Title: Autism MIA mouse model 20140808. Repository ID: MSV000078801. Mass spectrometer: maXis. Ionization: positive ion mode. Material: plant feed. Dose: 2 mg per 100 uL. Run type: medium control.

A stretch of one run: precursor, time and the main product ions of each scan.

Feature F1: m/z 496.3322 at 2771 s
{"ms2": [[130.159, 167], [139.868, 175], [146.121, 151], [153.001, 191], [158.964, 366], [159.970, 199], [226.951, 999], [227.963, 215], [294.945, 259], [362.922, 187], [379.147, 179], [379.205, 191], [380.248, 175], [421.310, 179], [471.370, 155], [480.425, 155], [493.321, 203], [496.332, 645]]}

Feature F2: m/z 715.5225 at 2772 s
{"ms2": [[214.955, 391], [251.173, 479], [282.295, 391], [286.997, 367], [347.176, 511], [349.199, 455], [371.165, 767], [371.174, 999], [406.212, 439], [415.436, 424], [421.176, 376], [508.153, 416], [511.377, 391], [577.530, 432], [629.937, 455], [647.566, 511], [648.452, 711], [711.915, 391]]}

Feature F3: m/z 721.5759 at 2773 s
{"ms2": [[119.086, 137], [130.156, 170], [242.930, 140], [283.022, 321], [284.026, 142], [319.849, 162], [357.033, 184], [371.162, 246], [397.280, 204], [446.893, 134], [462.316, 198], [467.380, 167], [685.433, 999], [698.810, 137], [717.514, 184], [719.294, 167], [719.335, 502], [721.576, 201]]}

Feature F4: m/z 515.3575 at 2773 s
{"ms2": [[124.093, 802], [146.113, 606], [172.116, 742], [177.073, 999], [213.061, 908], [220.106, 863], [227.125, 923], [262.108, 530], [267.891, 560], [381.036, 621], [395.742, 908], [447.360, 606], [471.159, 712], [472.381, 590], [489.946, 712], [499.434, 545], [513.330, 727], [513.376, 636]]}

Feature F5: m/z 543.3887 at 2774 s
{"ms2": [[198.980, 155], [210.118, 158], [367.396, 137], [371.162, 218], [390.257, 97], [439.149, 95], [448.424, 116], [474.939, 100], [477.309, 87], [478.163, 97], [480.229, 105], [497.404, 108], [540.352, 171], [540.852, 131], [541.117, 174], [541.273, 95], [541.368, 292], [543.386, 999]]}

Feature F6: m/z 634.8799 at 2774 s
{"ms2": [[122.098, 338], [155.854, 374], [158.965, 489], [224.164, 323], [226.950, 712], [227.986, 266], [259.090, 295], [323.051, 280], [362.924, 999], [429.156, 309], [430.909, 489], [467.362, 295], [498.888, 345], [598.399, 359], [599.566, 273], [631.135, 266], [632.439, 352], [632.562, 316]]}

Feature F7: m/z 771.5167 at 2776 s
{"ms2": [[102.011, 290], [122.095, 267], [158.967, 325], [195.008, 767], [215.057, 314], [226.950, 999], [343.171, 267], [430.919, 290], [498.907, 354], [503.255, 273], [507.245, 285], [507.301, 279], [566.884, 529], [599.507, 314], [607.594, 267], [705.508, 285], [769.337, 290], [771.521, 639]]}

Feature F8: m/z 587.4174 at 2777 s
{"ms2": [[171.009, 200], [200.160, 255], [292.199, 205], [352.840, 245], [386.225, 240], [391.213, 255], [453.180, 215], [501.370, 265], [518.336, 235], [521.334, 215], [524.121, 215], [536.718, 285], [545.123, 200], [584.401, 220], [585.417, 205], [585.458, 539], [585.521, 205], [587.411, 999]]}

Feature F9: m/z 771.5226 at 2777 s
{"ms2": [[107.044, 310], [122.099, 360], [125.056, 292], [195.004, 999], [226.951, 385], [227.950, 298], [244.955, 298], [254.167, 279], [273.253, 267], [286.990, 279], [287.017, 279], [335.186, 310], [493.248, 279], [513.385, 273], [553.172, 372], [597.466, 279], [634.872, 546], [771.511, 769]]}

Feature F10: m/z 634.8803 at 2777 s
{"ms2": [[158.965, 400], [158.973, 599], [175.114, 417], [205.143, 391], [226.950, 999], [257.118, 417], [281.905, 461], [311.299, 434], [336.246, 356], [401.935, 374], [417.242, 391], [430.915, 904], [442.242, 382], [469.217, 391], [498.899, 565], [589.460, 356], [632.455, 504], [633.372, 417]]}

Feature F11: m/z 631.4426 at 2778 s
{"ms2": [[146.121, 350], [158.961, 462], [226.953, 999], [289.238, 350], [295.168, 380], [362.794, 328], [362.931, 447], [371.165, 336], [414.079, 432], [430.911, 529], [498.893, 447], [565.004, 418], [628.101, 358], [628.449, 589], [628.925, 522], [629.078, 388], [629.403, 462], [631.437, 999]]}

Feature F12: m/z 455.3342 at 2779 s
{"ms2": [[121.015, 490], [124.089, 416], [187.066, 462], [261.960, 407], [347.195, 361], [354.324, 370], [371.174, 462], [385.184, 361], [409.132, 453], [411.311, 407], [411.880, 444], [413.273, 712], [414.277, 351], [436.983, 537], [452.299, 453], [453.315, 305], [453.349, 416], [455.328, 999]]}

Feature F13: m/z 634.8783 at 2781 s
{"ms2": [[158.962, 477], [161.916, 239], [226.953, 999], [362.924, 488], [425.403, 261], [430.072, 261], [430.909, 455], [431.393, 233], [437.324, 244], [469.201, 239], [555.340, 328], [565.009, 255], [631.407, 255], [631.442, 233], [631.478, 239], [632.250, 328], [632.436, 344], [632.529, 283]]}

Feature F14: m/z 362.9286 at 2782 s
{"ms2": [[92.888, 69], [158.966, 554], [159.159, 150], [159.965, 106], [173.971, 87], [226.952, 999], [228.058, 106], [250.118, 211], [257.750, 106], [278.150, 157], [306.176, 113], [306.695, 80], [345.829, 69], [361.130, 120], [361.160, 106], [361.217, 124], [361.300, 117]]}

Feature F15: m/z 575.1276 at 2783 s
{"ms2": [[123.118, 306], [180.215, 245], [205.084, 194], [304.983, 190], [349.776, 177], [362.924, 198], [371.164, 999], [372.170, 495], [373.161, 228], [439.148, 482], [458.850, 181], [507.137, 431], [507.476, 194], [508.139, 254], [509.134, 284], [539.320, 181], [572.428, 177], [573.419, 258]]}

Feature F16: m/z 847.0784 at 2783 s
{"ms2": [[235.129, 230], [272.251, 235], [294.949, 267], [371.164, 999], [411.291, 263], [427.276, 281], [428.988, 249], [507.139, 385], [508.138, 328], [527.981, 281], [627.040, 230], [631.495, 263], [712.111, 370], [843.514, 267], [844.512, 291], [844.557, 460], [844.597, 249], [845.075, 389]]}

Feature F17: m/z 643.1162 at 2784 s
{"ms2": [[119.976, 254], [226.955, 221], [247.833, 264], [311.274, 212], [343.141, 269], [368.385, 217], [371.162, 999], [372.173, 415], [439.153, 669], [440.149, 278], [506.996, 240], [507.134, 594], [509.142, 264], [606.389, 288], [640.415, 259], [640.453, 221], [640.881, 254], [641.476, 368]]}

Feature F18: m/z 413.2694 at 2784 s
{"ms2": [[140.955, 103], [218.901, 186], [234.144, 138], [243.019, 162], [330.125, 182], [345.063, 194], [367.976, 111], [371.162, 999], [372.164, 521], [373.161, 178], [373.188, 182], [374.172, 197], [395.200, 130], [397.984, 118], [411.222, 178], [411.309, 344], [411.355, 134], [413.269, 897]]}

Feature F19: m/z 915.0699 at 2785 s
{"ms2": [[158.965, 420], [226.951, 595], [348.233, 427], [372.164, 534], [430.917, 458], [439.148, 938], [440.163, 557], [507.136, 458], [538.252, 397], [628.574, 389], [779.084, 999], [822.521, 389], [910.560, 412], [910.643, 389], [911.572, 374], [912.555, 458], [912.594, 412], [915.070, 412]]}

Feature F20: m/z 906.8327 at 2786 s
{"ms2": [[64.992, 299], [158.967, 440], [213.159, 299], [226.948, 847], [265.004, 440], [283.019, 890], [285.028, 348], [286.989, 999], [362.928, 288], [430.915, 375], [441.154, 315], [627.538, 505], [634.872, 402], [655.609, 434], [703.860, 293], [768.462, 304], [770.851, 402], [776.594, 375]]}

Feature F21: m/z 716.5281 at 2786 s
{"ms2": [[119.088, 386], [158.963, 293], [169.089, 277], [170.975, 326], [281.007, 304], [283.017, 423], [371.164, 722], [372.160, 402], [439.143, 315], [461.322, 331], [463.355, 331], [577.119, 271], [647.557, 999], [648.468, 282], [648.560, 310], [650.422, 288], [713.459, 288], [714.714, 331]]}

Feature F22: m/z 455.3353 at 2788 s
{"ms2": [[101.893, 505], [240.147, 517], [249.065, 460], [285.274, 595], [371.157, 999], [374.221, 326], [385.183, 696], [386.176, 505], [403.195, 393], [413.254, 337], [413.280, 337], [414.192, 471], [414.273, 404], [415.269, 303], [452.296, 864], [452.552, 281], [452.819, 505], [453.322, 337]]}

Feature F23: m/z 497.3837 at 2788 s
{"ms2": [[146.116, 174], [158.969, 361], [226.951, 999], [226.976, 128], [266.256, 128], [295.951, 174], [343.178, 177], [362.922, 159], [365.273, 152], [372.166, 145], [397.088, 131], [427.387, 128], [429.128, 149], [454.374, 166], [457.122, 163], [476.409, 138], [495.346, 251], [497.379, 450]]}

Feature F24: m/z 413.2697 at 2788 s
{"ms2": [[171.014, 60], [184.164, 94], [281.000, 108], [311.218, 84], [347.280, 62], [371.163, 999], [372.166, 272], [372.323, 64], [373.158, 84], [374.176, 64], [375.173, 78], [378.915, 64], [389.091, 74], [389.164, 142], [390.175, 62], [411.178, 82], [411.314, 64], [413.266, 390]]}

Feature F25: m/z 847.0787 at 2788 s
{"ms2": [[184.075, 250], [185.083, 266], [224.128, 234], [226.947, 441], [284.811, 223], [371.159, 999], [372.164, 611], [385.182, 229], [389.187, 244], [436.954, 271], [441.155, 266], [507.138, 510], [535.138, 239], [711.097, 377], [713.101, 282], [828.797, 255], [844.069, 229], [845.523, 244]]}

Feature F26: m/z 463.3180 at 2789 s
{"ms2": [[158.968, 307], [243.078, 413], [255.835, 634], [257.967, 250], [327.104, 375], [393.207, 615], [393.297, 307], [394.362, 500], [397.235, 307], [403.327, 471], [460.329, 394], [460.765, 298], [461.315, 269], [461.366, 288], [461.395, 279], [461.411, 384], [461.456, 365], [463.316, 999]]}

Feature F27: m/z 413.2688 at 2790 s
{"ms2": [[157.991, 91], [190.169, 86], [204.102, 137], [300.898, 99], [301.140, 91], [308.292, 97], [335.276, 99], [343.137, 91], [347.184, 99], [371.163, 999], [372.159, 404], [373.161, 108], [373.172, 95], [373.306, 95], [391.185, 86], [411.184, 95], [411.318, 82], [413.269, 497]]}

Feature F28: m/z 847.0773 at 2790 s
{"ms2": [[198.125, 256], [226.949, 551], [226.993, 300], [243.941, 256], [283.021, 276], [363.913, 285], [371.166, 999], [372.173, 369], [373.156, 354], [439.149, 502], [507.140, 295], [649.322, 246], [667.511, 271], [711.098, 463], [779.463, 256], [844.508, 246], [845.323, 251], [845.529, 246]]}

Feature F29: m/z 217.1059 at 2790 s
{"ms2": [[118.884, 146], [215.144, 123], [217.106, 999]]}

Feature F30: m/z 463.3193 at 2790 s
{"ms2": [[192.143, 302], [223.114, 271], [261.091, 222], [261.146, 204], [325.243, 259], [361.409, 247], [371.177, 234], [397.128, 191], [399.259, 247], [424.156, 210], [432.930, 247], [460.175, 197], [460.286, 327], [460.389, 105], [461.225, 179], [461.401, 160], [461.789, 395], [463.317, 999]]}

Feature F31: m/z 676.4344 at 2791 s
{"ms2": [[133.084, 349], [158.960, 384], [226.952, 391], [265.966, 363], [371.166, 468], [392.212, 363], [393.257, 307], [430.908, 510], [542.770, 405], [543.252, 349], [609.365, 300], [640.951, 300], [643.173, 314], [653.779, 496], [672.525, 384], [673.453, 328], [673.583, 447], [676.436, 999]]}

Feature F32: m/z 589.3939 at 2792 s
{"ms2": [[295.147, 265], [317.211, 185], [320.262, 260], [357.194, 205], [371.173, 195], [385.180, 285], [442.915, 185], [457.159, 205], [489.372, 200], [518.344, 200], [522.419, 190], [524.298, 185], [554.843, 225], [586.300, 195], [586.440, 295], [587.423, 999], [587.546, 345], [589.402, 235]]}

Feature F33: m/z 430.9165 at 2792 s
{"ms2": [[121.979, 132], [149.042, 176], [152.043, 195], [158.963, 273], [194.999, 160], [226.952, 999], [227.953, 154], [228.964, 182], [307.150, 113], [311.299, 126], [371.167, 113], [402.129, 126], [409.027, 113], [428.301, 141], [429.250, 145], [429.302, 283], [429.314, 145], [429.332, 157]]}

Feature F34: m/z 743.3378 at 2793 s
{"ms2": [[197.973, 215], [226.948, 264], [286.991, 999], [287.994, 173], [288.984, 189], [305.001, 204], [375.226, 192], [399.871, 222], [430.908, 204], [433.232, 189], [437.068, 196], [605.894, 177], [705.550, 234], [711.113, 185], [716.496, 173], [741.533, 238], [741.669, 192], [743.336, 879]]}

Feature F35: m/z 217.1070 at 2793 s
{"ms2": [[159.161, 414], [174.107, 450], [215.074, 378], [217.105, 999]]}

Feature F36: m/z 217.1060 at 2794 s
{"ms2": [[63.038, 107], [114.051, 405], [129.108, 256], [162.006, 182], [173.111, 421], [199.097, 99], [215.109, 140], [217.110, 999]]}

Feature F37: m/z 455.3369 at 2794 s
{"ms2": [[274.091, 243], [289.008, 221], [338.335, 260], [371.166, 281], [372.167, 254], [373.165, 248], [385.181, 326], [389.145, 215], [389.160, 188], [413.270, 436], [414.275, 409], [452.311, 210], [452.472, 237], [452.810, 420], [453.217, 215], [453.306, 248], [453.793, 210], [455.334, 999]]}

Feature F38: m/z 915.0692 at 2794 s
{"ms2": [[226.952, 557], [283.022, 524], [437.186, 393], [439.145, 483], [455.319, 393], [465.210, 360], [477.986, 360], [503.383, 410], [507.125, 794], [649.473, 450], [650.520, 369], [712.108, 483], [743.335, 360], [764.574, 369], [779.088, 475], [835.677, 369], [911.560, 483], [915.074, 999]]}

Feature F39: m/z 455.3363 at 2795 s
{"ms2": [[113.078, 269], [167.052, 327], [179.124, 298], [219.864, 286], [285.875, 257], [371.162, 427], [371.222, 286], [372.163, 216], [385.180, 485], [387.174, 228], [389.135, 286], [413.255, 432], [413.301, 304], [414.271, 251], [452.796, 736], [453.306, 263], [453.348, 240], [455.331, 999]]}

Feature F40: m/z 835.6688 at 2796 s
{"ms2": [[146.983, 248], [226.950, 999], [244.249, 321], [286.991, 756], [312.345, 373], [314.690, 264], [318.253, 259], [371.176, 243], [399.274, 280], [430.921, 310], [498.904, 269], [566.878, 316], [654.616, 336], [702.863, 373], [765.261, 259], [778.606, 368], [833.663, 259], [835.662, 518]]}

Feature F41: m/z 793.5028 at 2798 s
{"ms2": [[131.170, 311], [198.975, 699], [206.056, 300], [226.950, 294], [286.999, 377], [345.954, 389], [371.162, 394], [373.148, 300], [439.210, 278], [504.817, 300], [614.492, 283], [620.432, 289], [659.401, 316], [767.878, 344], [791.439, 266], [791.531, 316], [791.624, 266], [793.494, 999]]}

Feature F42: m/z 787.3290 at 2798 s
{"ms2": [[184.074, 999], [185.074, 191], [226.947, 220], [286.988, 280], [312.795, 135], [326.974, 129], [371.166, 256], [372.161, 264], [374.156, 205], [440.157, 135], [442.919, 137], [648.476, 129], [719.107, 137], [719.331, 246], [720.346, 155], [784.588, 241], [785.394, 259], [785.477, 197]]}

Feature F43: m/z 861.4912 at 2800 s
{"ms2": [[283.021, 586], [386.245, 538], [387.141, 490], [413.267, 423], [430.910, 797], [439.155, 423], [455.215, 500], [728.114, 461], [748.645, 471], [793.494, 932], [794.475, 471], [794.613, 519], [795.488, 490], [811.896, 432], [814.914, 461], [814.959, 490], [841.593, 519], [861.489, 999]]}

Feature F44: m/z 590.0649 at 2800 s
{"ms2": [[179.149, 512], [193.027, 807], [231.057, 602], [339.240, 487], [362.927, 487], [371.164, 564], [384.152, 500], [387.135, 999], [430.947, 730], [454.176, 512], [491.276, 500], [497.854, 487], [511.279, 666], [521.153, 500], [587.408, 935], [588.263, 564], [588.414, 794], [588.550, 666]]}

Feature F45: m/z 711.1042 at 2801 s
{"ms2": [[226.949, 434], [309.068, 127], [333.208, 142], [337.272, 139], [371.166, 999], [372.164, 606], [379.221, 130], [431.240, 133], [439.149, 210], [507.139, 242], [509.151, 133], [541.318, 130], [575.122, 370], [641.474, 189], [643.120, 438], [647.318, 151], [687.787, 160], [711.099, 443]]}

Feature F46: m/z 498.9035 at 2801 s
{"ms2": [[90.975, 82], [121.002, 69], [158.969, 167], [218.780, 76], [226.952, 999], [228.959, 90], [289.259, 92], [294.945, 137], [299.045, 73], [304.831, 75], [371.160, 112], [457.135, 87], [457.347, 78], [467.282, 106], [496.372, 90], [496.832, 172], [496.865, 78], [497.383, 165]]}

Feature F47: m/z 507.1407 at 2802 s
{"ms2": [[139.035, 67], [242.927, 65], [304.984, 66], [305.022, 60], [356.338, 58], [369.195, 55], [371.163, 999], [372.167, 529], [373.169, 196], [389.175, 119], [409.861, 69], [439.152, 821], [440.152, 125], [441.158, 90], [449.453, 72], [474.320, 67], [504.408, 58], [507.137, 72]]}

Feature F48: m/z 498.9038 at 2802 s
{"ms2": [[90.979, 166], [156.142, 118], [158.965, 682], [221.111, 131], [226.953, 999], [227.005, 186], [227.952, 230], [274.339, 128], [295.243, 147], [298.056, 135], [362.925, 336], [371.162, 144], [475.416, 173], [496.089, 135], [496.327, 138], [496.843, 144], [497.336, 131], [497.386, 435]]}

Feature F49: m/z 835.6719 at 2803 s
{"ms2": [[120.921, 298], [184.072, 350], [226.954, 999], [265.954, 265], [294.960, 260], [362.926, 686], [371.156, 270], [530.947, 303], [566.885, 530], [575.134, 232], [652.603, 492], [657.147, 246], [702.860, 824], [704.876, 265], [770.855, 308], [773.058, 265], [776.596, 237], [835.665, 488]]}

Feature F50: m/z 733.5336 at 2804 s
{"ms2": [[166.948, 485], [226.948, 723], [231.142, 514], [323.206, 466], [339.295, 504], [371.162, 999], [372.171, 523], [385.187, 599], [430.908, 875], [459.289, 542], [461.316, 514], [466.234, 466], [512.111, 457], [533.990, 495], [551.943, 457], [698.490, 504], [731.515, 657], [733.540, 847]]}

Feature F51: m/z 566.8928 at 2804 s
{"ms2": [[47.925, 94], [90.974, 96], [109.099, 134], [137.060, 94], [148.933, 132], [158.965, 999], [188.112, 96], [226.233, 101], [226.951, 591], [228.957, 107], [294.946, 376], [362.929, 432], [363.935, 107], [371.171, 112], [430.915, 190], [497.381, 112], [498.399, 119], [565.372, 105]]}

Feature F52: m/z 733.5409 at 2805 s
{"ms2": [[130.161, 454], [214.946, 413], [226.951, 479], [330.320, 446], [349.192, 405], [366.898, 421], [367.233, 479], [385.173, 595], [405.307, 743], [440.111, 528], [507.137, 429], [580.910, 479], [652.641, 388], [730.014, 388], [730.535, 396], [731.505, 421], [731.597, 561], [733.548, 999]]}

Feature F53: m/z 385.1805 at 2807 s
{"ms2": [[147.113, 158], [184.983, 219], [185.116, 189], [242.800, 122], [261.310, 158], [277.139, 250], [319.231, 189], [336.144, 265], [382.295, 204], [382.349, 224], [383.166, 117], [383.198, 219], [383.322, 173], [385.183, 999]]}

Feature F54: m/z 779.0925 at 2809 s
{"ms2": [[158.963, 466], [195.066, 259], [226.950, 970], [226.973, 341], [265.963, 288], [362.933, 269], [371.165, 999], [372.165, 490], [439.151, 855], [507.133, 495], [508.170, 274], [575.133, 307], [636.171, 255], [643.110, 778], [647.569, 264], [702.547, 255], [711.104, 739], [775.366, 331]]}

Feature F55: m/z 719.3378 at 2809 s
{"ms2": [[158.966, 126], [226.954, 207], [243.950, 100], [283.021, 173], [286.991, 185], [312.887, 99], [371.162, 999], [372.168, 238], [373.166, 116], [406.332, 110], [430.922, 142], [461.322, 97], [647.568, 124], [716.396, 106], [716.510, 112], [717.533, 118], [717.710, 97], [719.333, 445]]}

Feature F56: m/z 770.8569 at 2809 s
{"ms2": [[195.003, 304], [196.011, 151], [226.951, 999], [227.101, 192], [265.188, 154], [294.945, 204], [362.923, 375], [371.153, 160], [498.900, 594], [566.883, 479], [567.884, 207], [577.512, 154], [605.727, 145], [631.484, 148], [634.872, 287], [702.855, 174], [711.078, 210], [767.486, 355]]}

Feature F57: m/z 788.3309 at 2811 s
{"ms2": [[133.098, 312], [158.965, 237], [184.072, 999], [226.955, 431], [242.920, 289], [362.923, 445], [371.159, 876], [372.162, 241], [373.151, 303], [702.862, 241], [718.841, 246], [719.335, 402], [719.439, 251], [720.334, 544], [785.396, 369], [785.506, 289], [786.827, 256], [788.329, 289]]}

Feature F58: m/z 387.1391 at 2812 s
{"ms2": [[291.281, 94], [298.278, 364], [308.096, 343], [317.917, 416], [336.958, 593], [345.751, 62], [359.253, 260], [371.163, 395], [382.349, 125], [385.174, 999], [385.223, 468], [385.296, 458]]}

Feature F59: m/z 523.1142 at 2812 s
{"ms2": [[130.154, 442], [184.888, 526], [195.005, 526], [234.163, 599], [251.981, 431], [320.953, 536], [371.152, 484], [385.148, 494], [385.179, 431], [387.143, 904], [391.126, 442], [455.145, 999], [488.318, 484], [489.307, 442], [489.822, 547], [520.471, 473], [521.315, 505], [521.367, 431]]}

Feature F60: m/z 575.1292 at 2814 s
{"ms2": [[149.134, 30], [158.962, 56], [225.154, 33], [226.951, 62], [227.788, 33], [241.861, 37], [343.753, 32], [371.163, 999], [372.165, 270], [373.160, 108], [389.184, 37], [439.150, 191], [440.152, 120], [507.139, 180], [508.145, 93], [509.139, 44], [573.426, 127], [573.486, 51]]}

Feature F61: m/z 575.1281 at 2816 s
{"ms2": [[135.115, 55], [158.965, 48], [265.053, 46], [300.902, 44], [337.948, 55], [371.163, 999], [371.733, 46], [372.167, 280], [373.103, 51], [373.162, 61], [389.167, 61], [439.150, 492], [440.157, 126], [441.155, 57], [507.138, 346], [508.143, 88], [509.134, 62], [573.439, 58]]}

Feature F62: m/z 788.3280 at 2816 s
{"ms2": [[158.963, 320], [174.935, 186], [184.071, 230], [198.971, 445], [226.952, 557], [242.924, 259], [362.919, 208], [371.162, 999], [379.909, 192], [498.917, 234], [507.142, 205], [582.864, 282], [719.335, 547], [720.340, 227], [722.323, 166], [784.588, 221], [785.368, 240], [786.398, 199]]}

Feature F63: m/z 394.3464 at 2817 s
{"ms2": [[134.098, 395], [134.118, 339], [149.017, 271], [191.915, 259], [217.130, 222], [244.750, 197], [247.064, 80], [268.034, 308], [325.221, 259], [327.240, 173], [353.296, 271], [357.144, 413], [357.694, 173], [374.183, 314], [378.164, 327], [394.350, 999]]}

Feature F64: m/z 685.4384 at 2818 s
{"ms2": [[129.091, 244], [226.944, 337], [226.954, 288], [242.921, 179], [362.918, 179], [363.930, 187], [373.167, 183], [420.142, 207], [498.908, 195], [503.387, 211], [553.282, 187], [620.417, 211], [637.399, 195], [649.365, 199], [650.922, 191], [683.403, 244], [683.523, 183], [685.432, 999]]}

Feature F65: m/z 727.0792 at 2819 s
{"ms2": [[158.958, 255], [174.938, 260], [194.996, 245], [226.953, 454], [243.941, 240], [283.017, 240], [286.992, 387], [337.286, 260], [381.043, 270], [387.132, 999], [434.885, 255], [455.125, 245], [521.140, 255], [605.903, 250], [683.551, 285], [685.432, 897], [686.438, 285], [725.458, 296]]}

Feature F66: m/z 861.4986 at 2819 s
{"ms2": [[176.166, 218], [216.992, 218], [226.951, 999], [244.927, 227], [283.015, 244], [286.988, 554], [369.244, 262], [371.152, 209], [377.027, 227], [387.131, 510], [439.149, 497], [446.888, 240], [481.567, 257], [692.854, 253], [727.067, 319], [793.492, 484], [793.526, 410], [811.312, 218]]}

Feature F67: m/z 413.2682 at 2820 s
{"ms2": [[137.004, 41], [147.929, 39], [162.940, 41], [179.013, 49], [248.859, 43], [321.959, 38], [327.734, 39], [330.248, 40], [332.221, 44], [337.257, 45], [370.212, 44], [371.165, 999], [372.164, 421], [373.165, 55], [374.161, 45], [390.175, 70], [411.304, 101], [413.268, 525]]}

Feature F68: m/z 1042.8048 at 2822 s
{"ms2": [[226.951, 999], [308.988, 449], [333.952, 337], [362.919, 934], [376.954, 307], [430.916, 792], [498.901, 520], [507.132, 443], [643.112, 319], [663.564, 402], [702.863, 396], [719.347, 355], [739.307, 337], [770.853, 461], [835.679, 325], [906.821, 526], [1040.470, 349], [1042.813, 414]]}

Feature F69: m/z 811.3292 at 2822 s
{"ms2": [[146.980, 859], [154.137, 337], [184.076, 573], [226.953, 675], [242.931, 446], [286.990, 783], [362.926, 331], [371.165, 528], [372.160, 433], [403.107, 337], [575.125, 420], [627.531, 395], [711.104, 401], [741.354, 350], [743.326, 452], [780.089, 414], [809.535, 401], [811.320, 999]]}

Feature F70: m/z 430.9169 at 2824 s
{"ms2": [[150.100, 57], [150.161, 73], [158.965, 244], [162.058, 79], [196.873, 70], [226.953, 999], [227.952, 154], [228.958, 70], [362.933, 93], [363.929, 66], [371.167, 95], [372.278, 81], [387.137, 72], [389.155, 86], [390.364, 75], [429.240, 210], [429.322, 59], [430.915, 61]]}

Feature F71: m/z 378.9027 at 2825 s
{"ms2": [[106.951, 415], [108.952, 296], [165.056, 262], [174.942, 508], [176.026, 203], [176.941, 279], [226.949, 601], [227.962, 432], [242.926, 999], [243.936, 313], [245.201, 262], [245.950, 372], [308.230, 271], [312.104, 245], [365.159, 339], [376.372, 364], [377.226, 186], [377.264, 313]]}

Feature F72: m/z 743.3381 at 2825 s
{"ms2": [[158.967, 179], [197.976, 250], [198.975, 162], [226.950, 568], [242.919, 185], [283.021, 167], [286.992, 999], [304.991, 201], [362.926, 156], [371.163, 522], [383.689, 156], [387.133, 153], [430.916, 241], [439.152, 272], [469.924, 159], [732.920, 173], [741.543, 227], [743.334, 914]]}

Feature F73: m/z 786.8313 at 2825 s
{"ms2": [[158.964, 274], [226.952, 999], [242.927, 916], [287.002, 284], [362.928, 739], [371.164, 470], [394.865, 416], [437.204, 313], [507.138, 240], [508.163, 264], [514.866, 269], [551.369, 318], [637.297, 274], [650.848, 294], [659.091, 235], [717.446, 250], [719.342, 529], [720.340, 240]]}

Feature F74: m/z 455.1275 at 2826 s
{"ms2": [[188.953, 159], [235.135, 186], [301.129, 234], [371.162, 638], [372.172, 151], [373.160, 159], [377.862, 143], [385.166, 329], [385.228, 166], [386.197, 159], [387.138, 559], [388.142, 317], [389.148, 174], [389.181, 139], [409.124, 194], [413.262, 999], [415.267, 170], [453.222, 163]]}
